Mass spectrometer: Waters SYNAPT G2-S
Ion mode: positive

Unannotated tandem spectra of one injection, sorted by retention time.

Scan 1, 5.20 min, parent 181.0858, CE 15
120.0822/58
121.0881/67
122.0907/55
149.0244/100
153.0681/45

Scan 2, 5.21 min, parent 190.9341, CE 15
107.0509/73
113.9533/73
129.0677/80
131.0843/82
153.0180/91
173.1351/91
174.8151/100
175.0138/82

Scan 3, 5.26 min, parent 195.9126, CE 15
100.0266/36
105.0709/82
106.0638/64
106.0782/31
108.0578/31
120.9558/29
136.9343/35
151.1296/84
157.2038/42
160.8348/27
165.0732/38
180.8485/31
189.0018/100

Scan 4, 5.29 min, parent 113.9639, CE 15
101.0093/100

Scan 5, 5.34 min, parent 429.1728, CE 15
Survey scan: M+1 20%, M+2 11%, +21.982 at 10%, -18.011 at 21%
131.0755/16
137.9967/16
138.0902/15
146.0951/15
171.0426/15
174.0905/49
180.1048/21
184.0752/14
185.0848/15
220.0943/15
253.1414/100
257.1146/18
261.0942/21
268.1749/19
304.0863/33
305.0989/15
306.0769/18
306.0951/29

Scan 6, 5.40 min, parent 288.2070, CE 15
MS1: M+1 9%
103.0404/23
129.0788/19
139.0075/21
144.1035/72
145.1050/100
157.0519/18
161.1333/15
162.1095/35
191.9369/13
201.0115/20
202.1316/13
211.8764/21
227.1297/27
228.1320/34
229.1373/17
245.1133/15
264.7955/16
288.2046/25

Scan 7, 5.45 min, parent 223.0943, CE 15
107.8525/24
117.1335/37
118.9190/32
133.9145/26
142.0764/100
149.0581/45
149.9095/48
150.9104/31
153.9124/50
162.0906/24
167.9152/55
172.9576/39
175.1076/50
178.2269/39
181.0749/35
185.2308/61
198.8763/42
204.8049/23

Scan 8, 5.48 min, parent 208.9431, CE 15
102.0464/48
108.9621/65
119.0873/43
126.9510/70
132.9046/50
132.9973/40
141.0705/92
149.9095/69
151.8985/100
166.0784/38
177.0535/65
179.0860/38
204.9754/67
206.0831/67
207.1027/100

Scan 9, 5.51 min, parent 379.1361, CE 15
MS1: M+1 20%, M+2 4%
116.9751/14
135.0804/14
148.0745/14
152.0724/12
185.1351/13
187.0432/12
191.8700/19
216.0797/15
217.0886/28
218.1059/23
271.8506/13
303.6918/22
308.9642/22
322.1330/17
330.1071/12
347.8468/12
362.7005/12
379.1367/100

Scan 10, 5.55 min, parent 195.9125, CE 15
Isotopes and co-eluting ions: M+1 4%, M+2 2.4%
128.0614/92
129.0726/38
136.9922/69
151.0565/50
152.0634/83
155.0860/29
155.0914/50
164.0493/41
167.0847/100
168.0954/69
169.0798/38
169.1040/73
181.1018/40
183.1039/58
184.0504/35

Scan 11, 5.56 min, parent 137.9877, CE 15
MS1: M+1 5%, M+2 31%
111.0790/100

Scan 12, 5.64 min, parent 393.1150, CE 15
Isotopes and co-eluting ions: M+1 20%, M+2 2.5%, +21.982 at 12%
122.8768/22
141.0195/23
151.1655/32
178.7998/31
183.1727/25
187.8425/25
188.7864/26
192.0474/25
196.7807/43
217.0835/100
273.9845/34
284.8253/28
302.1665/23
346.4267/29
354.1030/33
360.2741/26
374.2290/26
393.1151/53

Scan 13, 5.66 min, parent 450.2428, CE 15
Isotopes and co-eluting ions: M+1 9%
144.9651/8
184.1186/8
205.0481/4
206.0259/4
225.8252/5
233.0851/4
249.8590/6
273.1433/4
273.1899/4
275.1605/12
275.1727/5
276.0745/4
278.1381/4
278.1479/5
327.6772/10
377.0582/4
446.1087/5
450.2417/100

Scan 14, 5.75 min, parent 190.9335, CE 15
102.9994/21
103.0545/34
106.0730/20
107.0498/100
110.0578/19
111.0832/26
116.1234/14
117.0686/19
123.9767/16
133.0988/24
134.8949/16
138.0662/22
159.1192/22
162.0930/34
165.0672/39
176.0608/30
178.0760/30

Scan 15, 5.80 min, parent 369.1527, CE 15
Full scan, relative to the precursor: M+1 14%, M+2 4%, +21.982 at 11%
110.9768/49
134.1054/61
139.9763/48
140.9851/100
186.1057/57
195.1337/85
195.1435/81
195.8863/55
201.1273/48
207.0721/59
207.9022/58
218.8464/58
245.1305/51
265.1214/85
273.0148/64
285.1032/58
347.9175/70
353.1581/61

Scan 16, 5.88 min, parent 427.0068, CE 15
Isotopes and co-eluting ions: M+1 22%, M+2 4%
128.0635/9
129.0689/10
142.0766/11
147.1172/9
169.0958/9
209.1348/13
213.1615/10
227.1772/15
239.1580/13
245.0652/11
251.1234/12
251.1661/16
253.0622/10
255.1599/11
304.0806/100
304.0872/38
305.0914/56
306.0953/19

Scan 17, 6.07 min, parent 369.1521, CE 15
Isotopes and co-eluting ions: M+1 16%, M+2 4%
133.0469/9
141.0949/7
147.1151/24
176.9615/13
176.9662/15
183.0773/8
193.1217/29
194.9771/16
198.1176/11
198.1763/39
209.0500/8
258.0438/13
260.0373/100
287.2034/7
296.9622/9
331.0840/12
332.0930/12
369.1526/39

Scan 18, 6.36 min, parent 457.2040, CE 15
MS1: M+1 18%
112.9930/6
135.1211/6
140.9885/8
149.0639/6
200.0263/8
223.0603/5
245.1548/9
265.1794/7
274.1428/11
279.1783/6
281.1732/100
282.1794/11
324.0797/6
345.0574/5
346.0689/7
376.1146/13
377.1110/8
396.0775/6

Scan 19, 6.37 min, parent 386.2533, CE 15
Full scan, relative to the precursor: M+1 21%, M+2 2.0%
105.0693/65
112.9925/42
119.0851/100
128.0623/64
131.0472/49
144.0293/55
148.1202/46
163.1102/82
171.1166/71
196.9521/41
237.1642/61
239.1300/64
249.1840/48
261.0477/64
267.1721/48
275.1133/52
346.1690/45
369.1467/49

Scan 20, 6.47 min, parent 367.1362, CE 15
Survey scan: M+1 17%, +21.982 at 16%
115.0548/22
126.9715/8
137.0609/20
143.0488/18
145.0988/11
160.0515/14
171.0451/15
175.0798/9
188.0479/9
203.0713/100
204.0796/9
267.1203/8
285.7588/8
288.1590/60
307.0802/9
349.1218/11
351.2297/7
367.1346/10

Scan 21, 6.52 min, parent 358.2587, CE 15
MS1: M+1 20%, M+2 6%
105.0311/11
115.0543/15
133.1012/28
134.0350/15
135.0834/29
135.1143/13
140.0538/13
144.1010/21
149.0634/17
161.1317/16
165.0577/13
177.0726/15
178.0804/11
218.1189/14
218.1578/13
225.1655/16
281.2627/15
358.2580/100

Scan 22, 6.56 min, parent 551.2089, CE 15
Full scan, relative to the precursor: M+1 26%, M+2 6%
121.1028/3
133.1011/3
255.8941/3
317.2121/3
337.2725/3
356.2656/3
359.2230/4
360.2473/3
375.1779/100
375.2100/6
375.2180/3
375.2401/5
376.1826/18
377.2274/25
378.2638/16
414.1695/3
426.7848/3
551.2059/3

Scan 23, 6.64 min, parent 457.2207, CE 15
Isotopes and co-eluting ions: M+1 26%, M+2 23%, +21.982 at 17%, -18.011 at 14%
130.0507/18
144.9587/18
173.0320/22
201.1656/21
227.1776/21
237.1658/18
281.1318/19
281.1370/24
281.1724/100
282.1765/19
283.1855/78
283.1935/26
285.1489/31
303.1438/21
304.0355/27
318.2432/20
380.1986/24
396.1237/30

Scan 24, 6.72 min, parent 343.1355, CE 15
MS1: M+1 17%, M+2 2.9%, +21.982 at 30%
105.0711/63
137.0619/53
146.0586/46
149.1320/51
157.1056/70
165.0923/47
168.1760/46
169.1694/44
191.0903/65
196.0990/100
197.9802/72
239.1124/46
269.0897/61
274.1135/71
281.0792/52
283.2013/58
286.1377/43
301.1513/73

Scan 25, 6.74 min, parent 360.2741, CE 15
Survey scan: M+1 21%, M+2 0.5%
107.0861/18
110.0866/9
125.1354/17
129.9983/11
137.1305/9
141.0078/16
141.0755/9
157.0490/13
160.9340/9
163.1480/36
164.1521/12
181.1613/18
197.0829/10
277.1165/14
282.1869/9
283.1903/22
318.6862/17
360.2742/100

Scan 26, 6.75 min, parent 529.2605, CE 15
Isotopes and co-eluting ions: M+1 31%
133.1021/3
147.1184/3
155.9244/7
218.1484/3
257.2258/2
320.1116/2
335.1214/2
347.1155/2
353.2292/100
354.2318/17
355.1691/2
355.2363/5
355.2818/3
357.2355/2
414.3036/3
445.2375/2
471.2782/2
529.2634/15

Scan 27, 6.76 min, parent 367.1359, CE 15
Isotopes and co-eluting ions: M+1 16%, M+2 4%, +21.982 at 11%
110.9758/56
113.0255/56
116.9814/61
122.9737/72
135.1192/62
140.0052/100
147.0441/56
158.0953/85
166.9379/74
171.0707/59
183.1187/61
195.0650/61
214.0853/57
229.1271/66
239.0544/59
242.1449/90
281.1398/70
322.1941/72

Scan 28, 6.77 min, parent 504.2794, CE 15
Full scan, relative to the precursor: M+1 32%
131.8631/8
153.0748/2
163.0018/2
163.0742/3
244.2569/2
269.1739/2
328.1879/13
329.1723/100
329.7717/2
330.1758/14
330.2079/3
331.1796/4
432.1020/2
462.3179/2
463.2383/2
499.2431/2
504.2725/6
504.2839/11

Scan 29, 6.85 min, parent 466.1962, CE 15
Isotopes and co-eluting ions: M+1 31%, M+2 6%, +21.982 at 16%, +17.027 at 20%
180.2114/63
184.0018/45
186.0741/48
191.1783/44
201.0497/58
222.0836/52
227.1420/47
238.1138/46
242.1625/45
265.1064/45
293.1666/70
293.1746/51
302.1382/46
332.1340/48
333.1420/56
343.1347/100
359.1391/59
447.2372/64

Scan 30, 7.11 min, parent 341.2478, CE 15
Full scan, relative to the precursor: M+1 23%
105.0709/34
120.0804/25
141.0707/26
145.1027/25
156.0942/18
157.1009/35
163.1488/25
187.1523/18
197.1078/22
199.1498/24
214.1276/22
239.1771/18
240.1917/24
279.2162/18
281.2285/31
290.1667/19
341.2437/43
341.2515/100

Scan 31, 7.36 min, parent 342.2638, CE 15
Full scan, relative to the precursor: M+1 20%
103.9915/20
119.0889/27
126.1399/17
144.1012/29
161.1032/15
176.1690/17
195.0823/18
226.2157/23
255.7882/21
255.8970/17
283.1951/22
288.7166/21
293.9720/15
304.9309/15
307.1044/22
314.3258/20
331.8904/22
342.2607/100

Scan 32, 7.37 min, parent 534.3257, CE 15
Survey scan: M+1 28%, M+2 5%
128.1209/7
165.1906/11
201.9748/11
303.0599/9
325.2100/7
331.2146/7
349.2019/10
358.2922/23
359.2160/100
359.2258/36
360.2202/36
360.3068/9
361.2330/8
362.2711/11
376.7461/7
402.2320/7
517.2332/12
534.3251/68

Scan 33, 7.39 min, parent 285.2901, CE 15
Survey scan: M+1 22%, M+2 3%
106.0857/70
115.0550/55
129.0691/100
143.0857/53
150.9158/60
162.8941/72
171.1213/66
172.0331/53
173.1326/75
174.8659/91
201.1647/62
213.0927/83
224.1107/51
239.1798/58
240.2264/51
245.1598/87
267.2145/53
269.1929/58

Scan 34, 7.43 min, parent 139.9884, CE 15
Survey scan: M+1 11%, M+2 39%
115.0557/45
116.7681/45
126.6608/58
127.0545/100
128.0616/91

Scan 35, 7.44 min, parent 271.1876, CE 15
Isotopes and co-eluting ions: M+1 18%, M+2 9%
115.0545/37
158.9748/55
161.1355/55
163.0069/38
167.0382/49
171.1157/30
175.1109/40
175.1165/55
175.1458/37
182.1081/44
201.1295/51
214.0589/32
214.8576/62
215.1042/46
215.1107/39
243.1379/31
257.7097/52
271.1855/100

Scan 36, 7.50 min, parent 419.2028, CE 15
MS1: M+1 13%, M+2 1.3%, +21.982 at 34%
105.0693/80
120.0119/54
130.0645/67
132.8526/53
155.0860/44
158.9873/50
164.9274/63
172.8276/76
201.2226/44
217.0320/100
223.0992/73
285.2206/72
289.1565/62
325.1325/48
376.3203/44
381.1006/45
383.7139/54
419.1991/48

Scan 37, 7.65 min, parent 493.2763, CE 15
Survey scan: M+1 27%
104.9963/4
145.0671/3
160.1243/6
162.0901/3
181.0129/3
185.0462/4
200.0803/7
286.1123/3
319.2258/3
319.2569/4
321.2397/6
364.1214/3
391.1676/4
391.1770/5
437.3944/3
475.2532/11
475.2669/25
493.2758/100

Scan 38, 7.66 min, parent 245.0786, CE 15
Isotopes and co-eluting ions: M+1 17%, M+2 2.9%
106.0650/28
107.0870/68
114.9815/35
119.0859/36
121.1021/46
128.0604/28
148.9228/30
155.0857/100
161.1314/38
179.0425/32
204.1472/86
228.0779/30

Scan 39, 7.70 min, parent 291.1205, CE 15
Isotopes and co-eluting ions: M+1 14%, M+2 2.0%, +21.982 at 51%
132.9854/40
134.9838/43
149.0226/33
151.1270/50
164.0353/40
169.1775/32
174.0710/53
191.1228/55
195.0818/40
203.9892/77
208.1131/35
238.1104/100
240.1129/58
242.0914/82
254.0122/42
254.0707/55
276.2659/58
276.8340/63

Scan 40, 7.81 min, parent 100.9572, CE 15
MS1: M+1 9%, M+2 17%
100.0759/100

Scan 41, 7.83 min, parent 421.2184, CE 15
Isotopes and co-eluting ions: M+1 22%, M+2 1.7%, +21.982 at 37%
168.1910/46
199.0235/100
201.1448/71
245.1890/90
249.0729/67
267.0316/49
267.2817/59
278.7722/50
295.1530/47
304.9502/60
311.0635/56
334.9516/50
335.0842/59
344.1126/60
344.7415/50
356.8352/73
388.3799/50
403.4078/50

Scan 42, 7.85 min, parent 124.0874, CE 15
113.6427/100
116.3448/96

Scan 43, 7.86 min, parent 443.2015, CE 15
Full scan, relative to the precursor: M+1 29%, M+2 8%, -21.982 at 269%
104.9939/56
115.0539/37
119.0085/27
129.0690/27
137.9947/37
167.9926/87
207.1372/35
236.9994/79
266.8696/29
307.0899/29
307.7331/38
323.0733/38
344.7477/40
348.8071/29
378.8568/38
443.1985/100

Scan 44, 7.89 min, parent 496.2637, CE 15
185.1747/30
185.7902/81
221.0025/29
273.2205/23
275.1326/22
278.0674/21
280.1312/21
320.2472/22
321.2358/43
321.2711/23
321.3937/24
323.8904/24
375.2019/25
397.0333/30
411.9931/38
482.2455/22
496.2580/89
496.2683/100

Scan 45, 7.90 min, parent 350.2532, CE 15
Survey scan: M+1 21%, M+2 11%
107.0868/13
113.1032/13
115.0926/100
116.0963/14
133.1038/18
162.8741/19
171.1194/21
185.0511/22
220.0923/24
227.9646/30
232.2735/12
240.1095/27
264.2105/22
300.2931/35
301.8543/27
309.6626/17
315.3113/28

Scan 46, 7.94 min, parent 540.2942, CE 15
101.0599/6
131.0083/10
212.1408/15
251.1266/8
320.8028/13
341.0499/7
348.7808/8
351.1394/14
365.3007/13
372.1475/9
374.1168/9
402.2060/12
403.1841/14
437.2257/9
470.3308/7
523.2602/14
534.8023/9
540.2913/100

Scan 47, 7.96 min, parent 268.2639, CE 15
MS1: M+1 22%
111.8951/24
113.1159/25
120.0826/24
122.0225/24
128.1421/25
156.0866/28
168.1248/29
179.1822/28
180.0208/24
186.9773/27
198.0296/24
201.0222/39
217.8763/26
218.1811/36
226.8447/24
243.0370/40
262.7892/24
268.2614/100

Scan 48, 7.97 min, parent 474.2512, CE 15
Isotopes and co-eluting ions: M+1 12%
184.8876/63
211.1156/51
226.9828/45
275.9355/65
297.3565/57
299.0218/55
310.7963/45
323.2147/65
328.2582/51
343.3859/59
359.2296/47
371.7470/61
406.1384/53
409.0284/78
411.1476/75
432.4309/47
447.7049/53
474.2569/100

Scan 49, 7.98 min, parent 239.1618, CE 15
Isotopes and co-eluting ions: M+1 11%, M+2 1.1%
155.9509/100
190.9012/57
197.9255/50
201.1155/37
211.1305/37
213.0781/89
225.0870/74

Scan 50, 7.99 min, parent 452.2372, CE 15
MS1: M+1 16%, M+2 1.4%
135.0932/85
179.0602/79
199.8675/100
202.8876/58
205.1133/64
213.1327/59
216.1441/79
222.7813/64
225.1509/74
227.0455/56
298.8715/100
326.2947/62
331.3030/62
340.9107/82
354.1116/62
374.7365/97
383.0739/69
429.4594/56

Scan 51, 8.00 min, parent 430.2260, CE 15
120.1291/100
151.0787/67
156.0804/52
171.1041/55
252.9440/33
256.8575/93
266.8031/55
271.0493/52
277.7917/45
300.9636/48
330.8226/74
343.2116/52
346.8784/98
358.1003/36
358.1886/33
420.7094/83
423.1007/40

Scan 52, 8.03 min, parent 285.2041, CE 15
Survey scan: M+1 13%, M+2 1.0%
115.0565/40
119.0693/47
119.0856/35
123.0927/80
139.0309/27
153.1819/53
159.0138/62
159.8635/56
174.8621/51
175.8663/42
183.1188/44
183.2191/27
207.1152/36
215.1835/38
217.8858/27
219.0102/40
226.2126/100
285.2018/29

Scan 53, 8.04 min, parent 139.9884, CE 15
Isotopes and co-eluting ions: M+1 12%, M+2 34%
107.1652/100

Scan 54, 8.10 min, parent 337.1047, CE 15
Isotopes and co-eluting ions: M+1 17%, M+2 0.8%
106.9185/18
117.9035/20
134.1604/23
147.9824/17
148.0688/28
153.9734/17
161.1259/17
166.0749/19
168.2161/26
171.0792/16
180.0662/19
210.0472/17
212.1370/29
222.1329/22
248.9215/17
304.8964/19
312.2213/27
337.1032/100

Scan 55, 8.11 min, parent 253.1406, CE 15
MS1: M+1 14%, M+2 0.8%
117.0688/68
119.0849/94
149.0998/100
152.8647/57
171.9319/94
174.8662/45
179.9322/74
196.0599/52
198.1155/45
203.0177/48
206.1122/68
215.8882/48
238.0959/52

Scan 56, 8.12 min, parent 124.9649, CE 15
109.9766/32
114.9255/100

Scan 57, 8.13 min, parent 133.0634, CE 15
117.9613/70
119.0716/81
133.0633/100

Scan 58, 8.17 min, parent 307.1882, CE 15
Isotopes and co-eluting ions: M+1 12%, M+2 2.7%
121.1045/17
157.0666/20
192.0229/100
250.9041/17
258.8346/17
265.0885/13
303.3279/20

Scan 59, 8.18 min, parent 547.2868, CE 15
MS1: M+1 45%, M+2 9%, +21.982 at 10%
144.0002/60
227.1802/69
295.0968/87
301.1795/54
313.3491/54
315.1484/45
329.8726/47
349.1848/60
353.2520/51
371.2503/100
371.2574/54
374.3343/56
429.0202/47
437.0973/63
446.1245/83
461.9572/45
465.1263/63
547.2903/56

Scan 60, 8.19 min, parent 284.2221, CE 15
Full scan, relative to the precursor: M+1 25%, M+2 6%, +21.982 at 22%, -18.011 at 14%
107.0865/76
111.9043/32
141.1155/36
149.0811/44
174.8629/30
175.8609/30
179.0833/44
184.8884/62
201.9545/100
202.1595/38
211.1448/30
215.8870/38
218.8811/54
244.0861/60
244.1852/40
254.0968/30

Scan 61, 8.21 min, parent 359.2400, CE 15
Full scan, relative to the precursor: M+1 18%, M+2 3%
210.7990/1
220.1608/1
230.1016/1
230.9237/1
234.0653/1
246.2070/1
257.2170/1
266.8428/1
275.1891/1
291.0780/1
297.8323/1
298.0605/1
319.8595/1
326.2824/1
327.8011/1
339.3978/1
346.3239/1
359.2396/100

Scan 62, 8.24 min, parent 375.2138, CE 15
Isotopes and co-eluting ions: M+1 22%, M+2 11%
105.0703/100
120.0841/37
133.0647/24
148.1221/41
204.0889/22
257.0999/25
295.8628/59
312.3330/34
356.0706/28
357.0547/31
358.2441/34
375.2166/26

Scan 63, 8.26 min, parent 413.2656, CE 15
119.0163/44
183.0803/37
184.0708/26
214.1362/39
249.1658/41
253.1177/43
264.8587/31
271.2415/30
271.8395/63
289.8279/33
301.1349/30
315.1214/52
323.8043/39
357.1953/74
413.2619/100

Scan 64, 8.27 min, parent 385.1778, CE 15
107.0854/100
131.0498/51
162.0887/43
187.1212/73
200.9264/38
239.8432/76
283.1490/41
330.3422/51
345.2104/84
385.1795/46

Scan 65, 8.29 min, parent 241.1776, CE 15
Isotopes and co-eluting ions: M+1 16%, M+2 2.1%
104.9996/42
111.8603/47
114.9085/58
120.0403/40
121.1223/51
126.1103/42
130.8868/69
134.0971/38
139.8618/49
146.8772/100
148.9958/85
153.9720/53
155.8117/64
173.1897/73
191.8086/58
202.2164/56
224.1063/44
227.7836/49

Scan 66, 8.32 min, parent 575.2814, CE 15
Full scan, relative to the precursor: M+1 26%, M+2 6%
164.9339/52
175.0130/24
180.9808/48
198.9460/23
215.0449/29
224.0372/25
296.2112/31
349.7359/32
399.2516/26
401.2555/47
459.2441/29
491.0752/35
495.2272/73
495.2371/69
557.1780/24
558.1928/32
575.2779/100
575.2889/47

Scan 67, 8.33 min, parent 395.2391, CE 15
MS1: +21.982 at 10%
162.0250/63
177.1012/50
188.9014/50
245.8749/97
253.7370/60
263.1790/50
273.2168/100
286.0845/59
296.8392/47
306.8989/50
318.1034/60

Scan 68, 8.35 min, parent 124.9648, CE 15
100.0258/100
118.1196/51
119.0268/95
119.8470/85
121.0709/49

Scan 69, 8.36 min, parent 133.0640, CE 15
117.9581/52
118.0650/96
124.8495/62
128.8641/100

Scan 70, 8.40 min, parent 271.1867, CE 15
114.9674/49
121.0873/47
122.9737/47
124.0885/81
147.0919/72
149.0545/56
151.1209/97
158.9721/100
166.9282/50
173.0978/80
198.1048/56
231.1008/50
258.1354/56

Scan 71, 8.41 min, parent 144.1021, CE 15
107.3711/45
144.1031/100

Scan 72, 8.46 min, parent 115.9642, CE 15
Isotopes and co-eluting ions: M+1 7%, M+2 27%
102.6458/100

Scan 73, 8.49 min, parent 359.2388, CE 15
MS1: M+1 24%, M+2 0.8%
101.9195/19
164.8757/17
194.0055/18
211.2462/14
215.7964/18
247.7785/18
248.1247/12
249.7945/17
256.9787/14
258.8911/13
263.0544/15
271.9075/24
285.9095/20
300.6989/15
306.9188/15
308.7076/16
344.7234/15
359.2388/100

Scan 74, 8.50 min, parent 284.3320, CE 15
105.0694/27
110.0723/100
110.9744/33
135.1006/43
154.0664/36
170.0715/53
174.8591/51
180.8955/71
200.2005/47
201.2037/47
206.9294/33
213.1661/60
217.8839/47
227.1416/36
237.0711/29
245.0503/27
252.1325/65
267.1645/53
